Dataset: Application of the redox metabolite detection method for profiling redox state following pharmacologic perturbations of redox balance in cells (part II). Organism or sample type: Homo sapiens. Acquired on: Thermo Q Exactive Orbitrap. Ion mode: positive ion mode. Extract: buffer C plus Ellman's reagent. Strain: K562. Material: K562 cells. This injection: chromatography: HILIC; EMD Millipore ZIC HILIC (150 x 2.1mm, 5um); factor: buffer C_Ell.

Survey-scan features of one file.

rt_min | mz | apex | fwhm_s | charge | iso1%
9.34 | 70.029 | 2.3e5 | 9 | - | -
9.34 | 176.103 | 2.2e5 | 13 | - | -
9.34 | 133.020 | 2.2e5 | 9 | - | -
9.34 | 876.107 | 1.8e5 | 9 | - | -
9.34 | 209.077 | 1.8e5 | 13 | - | -
9.34 | 194.117 | 1.5e5 | 19 | - | -
9.38 | 134.058 | 1.0e6 | 13 | - | -
9.38 | 113.023 | 5.8e5 | 17 | - | -
9.38 | 159.029 | 5.7e5 | 19 | - | -
9.38 | 483.108 | 2.7e5 | 11 | - | -
9.38 | 233.076 | 2.5e5 | 9 | - | -
9.38 | 130.090 | 2.4e5 | 9 | - | -
9.38 | 177.127 | 2.4e5 | 15 | - | -
9.38 | 187.126 | 1.9e5 | 26 | - | -
9.38 | 869.367 | 1.7e5 | 13 | - | -
9.38 | 219.174 | 1.4e5 | 13 | - | -
9.38 | 158.081 | 1.4e5 | 15 | - | -
9.41 | 190.071 | 7.9e5 | 11 | - | -
9.41 | 266.086 | 6.3e5 | 11 | - | -
9.41 | 72.044 | 6.2e5 | 13 | - | -
9.41 | 273.018 | 5.6e5 | 13 | - | -
9.41 | 111.008 | 4.1e5 | 15 | - | -
9.41 | 368.081 | 2.8e5 | 15 | - | -
9.41 | 361.171 | 2.5e5 | 11 | - | -
9.41 | 231.097 | 2.4e5 | 13 | - | -
9.41 | 111.075 | 2.4e5 | 17 | - | -
9.41 | 387.035 | 1.8e5 | 9 | - | -
9.41 | 228.232 | 1.7e5 | 17 | - | -
9.41 | 161.128 | 1.5e5 | 11 | - | -
9.41 | 226.180 | 1.2e5 | 11 | - | -
9.41 | 332.331 | 8.1e4 | 9 | - | -
9.45 | 375.040 | 6.0e5 | 15 | - | -
9.45 | 106.050 | 4.4e5 | 9 | - | -
9.45 | 284.028 | 4.3e5 | 13 | - | -
9.45 | 516.033 | 3.6e5 | 19 | - | -
9.45 | 868.366 | 3.5e5 | 17 | 2 | 98
9.45 | 395.024 | 2.7e5 | 9 | - | -
9.45 | 378.083 | 2.7e5 | 15 | - | -
9.45 | 101.060 | 2.3e5 | 13 | - | -
9.45 | 100.076 | 1.5e5 | 11 | - | -
9.45 | 138.102 | 1.5e5 | 11 | - | -
9.45 | 199.169 | 1.5e5 | 13 | - | -
9.45 | 306.075 | 1.4e5 | 9 | - | -
9.45 | 313.143 | 1.4e5 | 9 | - | -
9.45 | 449.036 | 1.3e5 | 9 | - | -
9.45 | 333.248 | 1.2e5 | 9 | - | -
9.45 | 377.028 | 1.1e5 | 11 | - | -
9.45 | 89.107 | 8.9e4 | 9 | - | -
9.45 | 308.069 | 6.2e4 | 6 | - | -
9.45 | 308.096 | 5.7e4 | 4 | - | -
9.48 | 204.043 | 7.5e5 | 39 | - | -
9.48 | 361.056 | 7.2e5 | 15 | - | -
9.48 | 567.049 | 6.3e5 | 15 | 1 | 24
9.48 | 263.073 | 5.8e5 | 9 | - | -
9.48 | 365.105 | 5.4e5 | 11 | - | -
9.48 | 391.018 | 4.4e5 | 17 | - | -
9.48 | 375.052 | 4.4e5 | 13 | - | -
9.48 | 244.165 | 4.1e5 | 13 | - | -
9.48 | 551.073 | 3.3e5 | 13 | - | -
9.48 | 274.103 | 3.2e5 | 15 | - | -
9.48 | 162.076 | 3.0e5 | 19 | - | -
9.48 | 267.097 | 2.9e5 | 9 | - | -
9.48 | 144.982 | 2.4e5 | 17 | - | -
9.48 | 172.060 | 2.2e5 | 9 | - | -
9.48 | 256.012 | 2.2e5 | 11 | - | -
9.48 | 232.042 | 2.2e5 | 11 | - | -
9.48 | 331.001 | 2.0e5 | 17 | - | -
9.48 | 194.085 | 2.0e5 | 15 | - | -
9.48 | 251.000 | 1.8e5 | 15 | - | -
9.48 | 372.044 | 1.6e5 | 9 | - | -
9.48 | 294.054 | 1.4e5 | 11 | - | -
9.48 | 83.270 | 1.1e5 | 9 | - | -
9.52 | 136.062 | 1.1e6 | 15 | - | -
9.52 | 333.176 | 7.4e5 | 11 | - | -
9.52 | 116.070 | 6.6e5 | 79 | - | -
9.52 | 239.138 | 6.2e5 | 45 | - | -
9.52 | 149.023 | 5.2e5 | 45 | - | -
9.52 | 505.069 | 3.9e5 | 11 | - | -
9.52 | 371.041 | 3.3e5 | 9 | - | -
9.52 | 234.076 | 3.2e5 | 9 | - | -
9.52 | 391.193 | 2.8e5 | 11 | - | -
9.52 | 760.582 | 2.7e5 | 15 | - | -
9.52 | 281.061 | 2.3e5 | 13 | - | -
9.52 | 210.087 | 2.1e5 | 9 | - | -
9.52 | 214.986 | 1.8e5 | 11 | - | -
9.52 | 130.011 | 1.0e5 | 9 | - | -
9.55 | 238.045 | 6.8e5 | 9 | - | -
9.55 | 384.114 | 6.1e5 | 9 | - | -
9.55 | 190.107 | 3.8e5 | 26 | - | -
9.55 | 338.341 | 3.6e5 | 15 | - | -
9.55 | 112.112 | 2.6e5 | 17 | - | -
9.55 | 227.102 | 2.0e5 | 15 | - | -
9.55 | 126.055 | 9.7e4 | 11 | - | -
9.59 | 538.134 | 8.9e5 | 9 | - | -
9.59 | 252.107 | 7.3e5 | 9 | - | -
9.59 | 158.165 | 3.4e5 | 9 | - | -
9.63 | 184.046 | 9.2e5 | 9 | - | -
9.63 | 184.416 | 5.9e5 | 19 | - | -
9.63 | 353.122 | 4.9e5 | 19 | - | -
9.66 | 104.107 | 1.1e6 | 6 | - | -
9.66 | 166.062 | 3.9e5 | 15 | - | -
9.70 | 572.186 | 9.9e5 | 13 | - | -
9.70 | 183.734 | 8.1e5 | 13 | - | -
9.73 | 154.074 | 7.0e5 | 6 | - | -
9.73 | 71.073 | 4.5e5 | 15 | - | -
9.73 | 91.784 | 4.4e5 | 15 | - | -
9.80 | 135.101 | 3.3e5 | 110 | - | -
9.80 | 88.076 | 2.8e5 | 43 | - | -
9.84 | 170.092 | 4.5e5 | 15 | - | -
9.84 | 113.071 | 2.8e5 | 9 | - | -
9.84 | 76.458 | 2.2e5 | 11 | - | -
9.88 | 298.096 | 4.8e5 | 19 | - | -
9.88 | 75.100 | 1.9e5 | 167 | - | -
9.88 | 664.114 | 1.8e5 | 13 | - | -
9.91 | 505.030 | 6.2e5 | 13 | - | -
9.91 | 376.026 | 4.8e5 | 15 | - | -
9.91 | 274.068 | 4.5e5 | 13 | - | -
9.91 | 139.055 | 2.5e5 | 9 | - | -
9.95 | 116.034 | 1.1e6 | 11 | - | -
9.95 | 74.024 | 3.6e5 | 11 | - | -
9.95 | 716.155 | 2.5e5 | 11 | - | -
9.95 | 126.266 | 2.0e5 | 11 | - | -
9.95 | 123.040 | 2.0e5 | 13 | - | -
9.95 | 761.585 | 1.6e5 | 19 | - | -
9.95 | 82.014 | 1.4e5 | 13 | - | -
9.95 | 159.117 | 1.3e5 | 176 | - | -
9.95 | 71.572 | 9.6e4 | 9 | - | -
9.98 | 932.095 | 2.9e5 | 9 | - | -
9.98 | 378.069 | 2.8e5 | 15 | - | -
9.98 | 294.054 | 1.5e5 | 11 | - | -
9.98 | 132.102 | 1.4e5 | 104 | - | -
10.02 | 420.331 | 4.0e5 | 202 | - | -
10.02 | 738.085 | 3.4e5 | 9 | - | -
10.02 | 611.100 | 2.7e5 | 15 | - | -
10.02 | 245.060 | 2.5e5 | 13 | - | -
10.02 | 417.090 | 2.1e5 | 24 | - | -
10.02 | 119.090 | 1.7e5 | 45 | - | -
10.02 | 139.123 | 1.1e5 | 9 | - | -
10.05 | 448.047 | 8.0e5 | 13 | 1 | 17
10.05 | 310.112 | 5.1e5 | 11 | - | -
10.05 | 927.139 | 3.6e5 | 9 | - | -
10.05 | 212.031 | 3.4e5 | 9 | - | -
10.05 | 339.069 | 3.4e5 | 13 | - | -
10.05 | 112.050 | 3.0e5 | 19 | - | -
10.05 | 544.122 | 2.3e5 | 9 | - | -
10.05 | 431.072 | 1.5e5 | 13 | - | -
10.05 | 321.053 | 1.5e5 | 9 | - | -
10.05 | 450.005 | 1.5e5 | 11 | - | -
10.05 | 308.064 | 9.7e4 | 10 | - | -
10.09 | 639.071 | 5.7e5 | 11 | - | -
10.09 | 606.144 | 5.3e5 | 11 | - | -
10.09 | 275.052 | 3.0e5 | 13 | - | -
10.09 | 377.098 | 2.8e5 | 11 | - | -
10.09 | 86.096 | 2.4e5 | 15 | - | -
10.09 | 757.087 | 2.4e5 | 17 | - | -
10.09 | 102.128 | 2.2e5 | 65 | - | -
10.09 | 263.054 | 2.2e5 | 32 | - | -
10.09 | 428.178 | 2.1e5 | 15 | - | -
10.09 | 396.164 | 1.5e5 | 9 | - | -
10.09 | 212.126 | 1.2e5 | 11 | - | -
10.13 | 213.040 | 1.1e6 | 13 | - | -
10.13 | 445.060 | 1.1e6 | 13 | - | -
10.13 | 216.014 | 9.7e5 | 15 | - | -
10.13 | 234.024 | 6.9e5 | 19 | - | -
10.13 | 194.032 | 4.8e5 | 11 | - | -
10.13 | 656.096 | 4.7e5 | 11 | - | -
10.13 | 845.148 | 4.6e5 | 9 | - | -
10.13 | 195.017 | 4.1e5 | 9 | - | -
10.13 | 343.112 | 3.6e5 | 9 | - | -
10.13 | 257.042 | 3.5e5 | 15 | - | -
10.13 | 325.101 | 3.2e5 | 11 | - | -
10.13 | 367.077 | 2.9e5 | 11 | - | -
10.13 | 405.068 | 2.7e5 | 11 | - | -
10.13 | 300.084 | 2.6e5 | 15 | - | -
10.13 | 850.105 | 2.0e5 | 9 | - | -
10.13 | 136.048 | 1.6e5 | 13 | - | -
10.13 | 456.149 | 1.5e5 | 9 | - | -
10.13 | 483.045 | 1.4e5 | 9 | - | -
10.13 | 315.058 | 1.4e5 | 9 | - | -
10.13 | 123.979 | 1.1e5 | 11 | - | -
10.13 | 184.036 | 8.9e4 | 9 | - | -
10.16 | 405.009 | 8.2e5 | 17 | - | -
10.16 | 205.082 | 4.9e5 | 15 | - | -
10.16 | 166.071 | 4.9e5 | 22 | - | -
10.16 | 290.020 | 3.2e5 | 13 | - | -
10.16 | 325.042 | 2.6e5 | 15 | - | -
10.16 | 625.114 | 2.4e5 | 15 | - | -
10.16 | 292.102 | 2.2e5 | 17 | - | -
10.16 | 572.067 | 1.7e5 | 15 | - | -
10.16 | 249.999 | 8.5e4 | 9 | - | -
10.20 | 324.058 | 9.6e5 | 15 | 1 | 10
10.20 | 144.065 | 7.0e5 | 15 | - | -
10.20 | 616.044 | 6.3e5 | 13 | - | -
10.20 | 422.035 | 5.2e5 | 15 | - | -
10.20 | 841.104 | 4.3e5 | 13 | 1 | 33
10.20 | 415.122 | 4.1e5 | 11 | - | -
10.20 | 168.065 | 3.8e5 | 17 | - | -
10.20 | 791.153 | 2.2e5 | 17 | - | -
10.20 | 274.091 | 2.0e5 | 15 | - | -
10.20 | 123.040 | 1.9e5 | 30 | - | -
10.20 | 123.044 | 8.1e4 | 11 | - | -
10.23 | 615.153 | 8.9e5 | 15 | 1 | 19
10.23 | 171.005 | 5.1e5 | 11 | - | -
10.23 | 239.031 | 4.6e5 | 13 | - | -
10.23 | 104.109 | 3.9e5 | 17 | - | -
10.23 | 760.583 | 2.2e5 | 43 | - | -
10.23 | 126.055 | 1.9e5 | 19 | - | -
10.23 | 105.104 | 1.7e5 | 15 | - | -
10.23 | 863.086 | 1.5e5 | 11 | - | -
10.23 | 106.111 | 1.2e5 | 19 | - | -
10.23 | 104.135 | 8.9e4 | 13 | - | -
10.23 | 125.090 | 8.8e4 | 196 | - | -
10.23 | 74.060 | 8.8e4 | 28 | - | -
10.23 | 88.039 | 8.7e4 | 13 | - | -
10.23 | 184.054 | 8.6e4 | 13 | - | -
10.23 | 537.165 | 8.6e4 | 233 | - | -
10.23 | 188.032 | 8.4e4 | 9 | - | -
10.23 | 426.990 | 6.3e4 | 9 | - | -
10.27 | 260.052 | 4.0e5 | 11 | - | -
10.27 | 404.022 | 3.1e5 | 11 | - | -
10.27 | 144.982 | 3.0e5 | 169 | - | -
10.27 | 262.038 | 2.7e5 | 15 | - | -
10.27 | 90.091 | 1.4e5 | 19 | - | -
10.27 | 175.082 | 1.4e5 | 13 | - | -
10.27 | 332.331 | 1.0e5 | 26 | - | -
10.27 | 290.123 | 7.6e4 | 15 | - | -
10.27 | 409.182 | 7.4e4 | 24 | - | -
10.27 | 151.112 | 6.3e4 | 30 | - | -
10.27 | 83.060 | 5.7e4 | 15 | - | -
10.31 | 149.023 | 5.2e5 | 543 | - | -
10.31 | 360.149 | 4.3e5 | 24 | - | -
10.31 | 652.052 | 2.8e5 | 17 | - | -
10.31 | 191.066 | 2.7e5 | 20 | - | -
10.31 | 868.136 | 2.7e5 | 15 | 1 | 42
10.31 | 192.987 | 1.7e5 | 9 | - | -
10.31 | 184.091 | 1.2e5 | 13 | - | -
10.31 | 138.102 | 9.8e4 | 228 | - | -
10.31 | 786.597 | 8.0e4 | 9 | - | -
10.31 | 125.071 | 7.9e4 | 33 | - | -
10.31 | 263.049 | 7.9e4 | 17 | - | -
10.31 | 154.086 | 6.1e4 | 9 | - | -
10.34 | 365.105 | 3.0e5 | 15 | - | -
10.34 | 214.969 | 2.1e5 | 9 | - | -
10.34 | 199.169 | 1.3e5 | 528 | - | -
10.34 | 157.074 | 1.0e5 | 17 | - | -
10.34 | 297.034 | 9.5e4 | 11 | - | -
10.34 | 340.027 | 9.4e4 | 9 | - | -
10.34 | 330.008 | 9.3e4 | 161 | - | -
10.34 | 172.152 | 7.3e4 | 39 | - | -
10.34 | 198.127 | 6.9e4 | 9 | - | -
10.34 | 528.054 | 6.8e4 | 13 | - | -
10.34 | 355.067 | 6.7e4 | 13 | - | -
10.38 | 144.048 | 1.1e6 | 24 | - | -
10.38 | 129.138 | 8.2e5 | 9 | - | -
10.38 | 255.064 | 5.4e5 | 13 | - | -
10.38 | 158.165 | 4.8e5 | 20 | - | -
10.38 | 165.088 | 3.4e5 | 22 | - | -
10.38 | 251.000 | 1.6e5 | 536 | - | -
10.38 | 450.018 | 1.6e5 | 26 | - | -
10.38 | 258.662 | 9.5e4 | 26 | - | -
10.38 | 431.384 | 9.1e4 | 26 | - | -
10.38 | 318.129 | 8.8e4 | 11 | - | -
10.38 | 89.107 | 5.5e4 | 11 | - | -
10.38 | 193.143 | 4.9e4 | 9 | - | -
10.38 | 114.055 | 4.9e4 | 22 | - | -
10.38 | 174.128 | 4.7e4 | 26 | - | -
10.41 | 235.092 | 3.8e5 | 15 | - | -
10.41 | 231.026 | 3.1e5 | 13 | - | -
10.41 | 112.112 | 2.3e5 | 13 | - | -
10.41 | 349.054 | 2.2e5 | 15 | - | -
10.41 | 255.008 | 2.1e5 | 13 | - | -
10.41 | 174.998 | 1.2e5 | 11 | - | -
10.41 | 347.167 | 1.1e5 | 11 | - | -
10.41 | 730.236 | 1.1e5 | 13 | - | -
10.41 | 122.096 | 1.1e5 | 159 | - | -
10.41 | 72.081 | 1.1e5 | 22 | - | -
10.41 | 236.998 | 1.0e5 | 13 | - | -
10.41 | 277.046 | 1.0e5 | 9 | - | -
10.41 | 297.084 | 1.0e5 | 13 | - | -
10.41 | 464.043 | 9.9e4 | 11 | 3 | 84
10.41 | 104.112 | 9.1e4 | 11 | - | -
10.41 | 204.134 | 8.7e4 | 13 | - | -
10.41 | 250.093 | 8.3e4 | 15 | - | -
10.41 | 225.196 | 5.3e4 | 15 | - | -
10.45 | 232.140 | 3.8e5 | 11 | - | -
10.45 | 263.012 | 3.1e5 | 11 | - | -
10.45 | 492.008 | 3.0e5 | 22 | - | -
10.45 | 187.071 | 1.8e5 | 13 | - | -
10.45 | 318.202 | 1.1e5 | 11 | - | -
10.45 | 436.074 | 9.9e4 | 11 | - | -
10.45 | 513.976 | 9.9e4 | 17 | - | -
10.45 | 156.987 | 9.8e4 | 11 | - | -
10.45 | 353.061 | 9.8e4 | 9 | - | -
10.45 | 371.035 | 8.2e4 | 9 | - | -
10.45 | 137.046 | 7.8e4 | 11 | - | -
10.45 | 282.221 | 7.0e4 | 13 | - | -
10.45 | 451.007 | 6.9e4 | 9 | - | -
10.45 | 357.282 | 5.2e4 | 9 | - | -
10.45 | 169.122 | 5.2e4 | 20 | - | -
10.49 | 253.008 | 5.5e5 | 20 | - | -
10.49 | 142.026 | 4.4e5 | 15 | - | -
10.49 | 234.077 | 3.0e5 | 20 | - | -
10.49 | 233.026 | 2.5e5 | 15 | - | -
10.49 | 293.084 | 2.1e5 | 11 | - | -
10.49 | 164.008 | 1.6e5 | 13 | - | -
10.49 | 266.109 | 1.4e5 | 9 | - | -
10.49 | 175.119 | 1.2e5 | 17 | - | -
10.49 | 208.044 | 1.0e5 | 22 | - | -
10.49 | 233.042 | 8.3e4 | 9 | - | -
10.49 | 139.123 | 8.1e4 | 198 | - | -
10.49 | 261.119 | 7.7e4 | 11 | - | -
10.49 | 148.080 | 7.2e4 | 59 | - | -
10.49 | 251.185 | 6.8e4 | 13 | - | -
10.49 | 186.062 | 6.4e4 | 13 | - | -
10.49 | 161.128 | 6.0e4 | 9 | - | -
10.49 | 250.188 | 5.9e4 | 13 | - | -
10.49 | 172.133 | 5.4e4 | 15 | - | -
10.49 | 150.112 | 5.3e4 | 17 | - | -
10.49 | 232.042 | 5.1e4 | 9 | - | -
10.52 | 231.011 | 2.5e5 | 13 | - | -
10.52 | 276.155 | 2.3e5 | 11 | - | -
10.52 | 241.048 | 1.9e5 | 13 | - | -
10.52 | 274.990 | 1.4e5 | 13 | - | -
10.52 | 774.985 | 1.1e5 | 9 | 3 | 76
10.52 | 326.013 | 1.0e5 | 9 | - | -
10.52 | 448.363 | 8.9e4 | 26 | - | -
10.52 | 285.200 | 6.7e4 | 22 | - | -
10.52 | 448.113 | 6.3e4 | 11 | - | -
10.52 | 129.066 | 6.2e4 | 24 | - | -
10.52 | 198.128 | 5.6e4 | 15 | - | -
10.52 | 209.153 | 5.2e4 | 11 | - | -
10.52 | 206.066 | 4.8e4 | 15 | - | -
10.56 | 262.103 | 3.8e5 | 37 | - | -
10.56 | 184.066 | 3.5e5 | 9 | - | -
10.56 | 287.052 | 1.4e5 | 13 | - | -
10.56 | 237.107 | 7.4e4 | 22 | - | -
10.56 | 248.052 | 6.2e4 | 17 | - | -
10.56 | 278.202 | 5.9e4 | 22 | - | -
10.60 | 338.076 | 5.3e5 | 13 | - | -
10.60 | 221.076 | 5.1e5 | 20 | - | -
10.60 | 261.108 | 2.8e5 | 13 | - | -
10.60 | 262.906 | 2.0e5 | 17 | - | -
10.60 | 243.097 | 2.0e5 | 15 | - | -
10.60 | 452.843 | 1.7e5 | 15 | - | -
10.60 | 97.028 | 1.6e5 | 20 | - | -
10.60 | 276.084 | 1.6e5 | 11 | - | -
10.60 | 213.015 | 1.4e5 | 15 | - | -
10.60 | 358.875 | 1.3e5 | 13 | - | -
10.60 | 314.074 | 1.1e5 | 15 | - | -
10.60 | 293.097 | 1.1e5 | 22 | - | -
10.60 | 187.079 | 8.0e4 | 15 | - | -
10.60 | 204.050 | 7.8e4 | 9 | - | -
10.60 | 357.933 | 7.7e4 | 11 | - | -
10.60 | 360.883 | 7.3e4 | 13 | - | -
10.60 | 238.180 | 5.9e4 | 11 | - | -
10.60 | 172.170 | 5.8e4 | 11 | - | -
10.60 | 230.042 | 5.6e4 | 17 | - | -
10.60 | 125.036 | 5.5e4 | 15 | - | -
10.63 | 138.055 | 6.3e5 | 15 | - | -
10.63 | 142.948 | 6.2e5 | 17 | - | -
10.63 | 338.341 | 5.8e5 | 320 | - | -
10.63 | 209.059 | 4.1e5 | 15 | - | -
10.63 | 414.884 | 3.8e5 | 15 | - | -
10.63 | 460.824 | 3.6e5 | 15 | - | -
10.63 | 144.065 | 3.2e5 | 17 | - | -
10.63 | 336.893 | 2.8e5 | 15 | - | -
10.63 | 176.961 | 2.6e5 | 19 | - | -
10.63 | 240.924 | 2.0e5 | 15 | - | -
10.63 | 436.865 | 1.9e5 | 15 | - | -
10.63 | 212.032 | 1.6e5 | 15 | - | -
10.63 | 168.065 | 1.5e5 | 17 | - | -
10.63 | 658.740 | 1.2e5 | 11 | - | -
10.63 | 218.984 | 9.7e4 | 17 | - | -
10.63 | 338.901 | 9.2e4 | 11 | - | -
10.63 | 482.806 | 7.6e4 | 13 | - | -
10.63 | 177.958 | 7.2e4 | 15 | - | -
10.63 | 480.935 | 6.9e4 | 9 | - | -
10.63 | 136.931 | 5.9e4 | 13 | - | -
10.63 | 133.080 | 5.2e4 | 9 | - | -
10.67 | 416.860 | 1.0e6 | 15 | - | -
10.67 | 438.842 | 9.4e5 | 15 | - | -
10.67 | 218.124 | 3.2e5 | 13 | - | -
10.67 | 288.084 | 2.6e5 | 9 | - | -
10.67 | 433.886 | 1.4e5 | 11 | - | -
10.67 | 260.052 | 1.3e5 | 17 | - | -
10.67 | 305.000 | 1.2e5 | 17 | - | -
10.67 | 382.959 | 1.1e5 | 11 | - | -
10.67 | 203.006 | 1.1e5 | 15 | - | -
10.67 | 120.966 | 9.3e4 | 15 | - | -
10.67 | 550.820 | 8.2e4 | 13 | - | -
10.67 | 220.133 | 6.3e4 | 33 | - | -
10.67 | 399.250 | 4.6e4 | 9 | - | -
10.70 | 245.056 | 1.0e6 | 13 | - | -
10.70 | 482.996 | 3.9e5 | 17 | - | -
10.70 | 306.094 | 3.4e5 | 24 | - | -
10.70 | 475.095 | 2.3e5 | 22 | - | -
10.70 | 196.961 | 2.2e5 | 15 | - | -
10.70 | 638.926 | 1.8e5 | 11 | - | -
10.70 | 207.005 | 1.6e5 | 17 | - | -
10.70 | 267.038 | 1.2e5 | 9 | - | -
